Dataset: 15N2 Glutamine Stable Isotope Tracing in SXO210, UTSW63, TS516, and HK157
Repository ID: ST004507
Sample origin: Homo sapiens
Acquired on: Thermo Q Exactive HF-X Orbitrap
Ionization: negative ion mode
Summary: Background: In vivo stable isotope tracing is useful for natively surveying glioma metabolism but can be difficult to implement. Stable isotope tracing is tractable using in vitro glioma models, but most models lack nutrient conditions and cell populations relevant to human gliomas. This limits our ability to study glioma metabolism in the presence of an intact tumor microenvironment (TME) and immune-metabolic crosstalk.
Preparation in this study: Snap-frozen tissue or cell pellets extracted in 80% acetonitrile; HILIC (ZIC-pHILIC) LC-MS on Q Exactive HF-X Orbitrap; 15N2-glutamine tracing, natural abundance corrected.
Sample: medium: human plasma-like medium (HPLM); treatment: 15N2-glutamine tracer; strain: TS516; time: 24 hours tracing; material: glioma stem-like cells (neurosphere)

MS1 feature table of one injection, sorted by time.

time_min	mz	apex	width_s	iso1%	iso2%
13.24	174.947	3.7e4	28	-	-
13.24	137.024	3.6e4	27	-	-
13.30	122.024	8.9e4	263	-	-
13.32	327.181	6.6e4	120	-	-
13.34	141.048	5.0e4	54	-	-
13.34	116.071	4.0e4	101	-	-
13.37	286.912	9.4e4	112	-	-
13.37	116.905	3.6e4	36	-	-
13.41	210.931	1.8e5	122	-	-
13.41	89.026	4.0e4	19	-	-
13.45	251.032	4.6e4	37	-	-
13.47	209.934	5.3e4	83	-	-
13.47	141.019	4.2e4	14	-	-
13.49	255.107	1.2e5	25	-	-
13.49	194.910	5.9e4	32	-	-
13.49	174.962	3.6e4	41	-	-
13.51	173.104	5.2e5	22	7	-
13.51	311.914	4.6e4	13	-	-
13.51	156.944	4.1e4	90	-	-
13.53	76.970	1.3e5	61	-	-
13.53	131.082	1.1e5	21	-	-
13.53	494.865	4.6e4	62	-	-
13.53	119.059	4.5e4	36	-	-
13.55	146.966	3.5e4	61	-	-
13.57	162.982	4.0e4	111	-	-
13.63	99.006	4.7e5	5	-	-
13.63	238.891	1.6e5	12	-	-
13.63	178.972	5.2e4	22	-	-
13.65	470.894	9.5e4	138	-	-
13.65	191.023	3.9e4	21	-	-
13.67	371.880	5.7e4	130	-	-
13.67	372.878	4.0e4	168	-	-
13.67	292.945	3.7e4	86	-	-
13.69	250.947	5.5e5	164	-	-
13.70	140.986	4.9e4	18	-	-
13.70	194.855	3.7e4	30	-	-
13.72	96.977	4.2e4	18	-	-
13.72	119.011	3.9e4	40	-	-
13.74	510.875	6.3e4	122	24	-
13.76	223.020	9.4e4	239	-	-
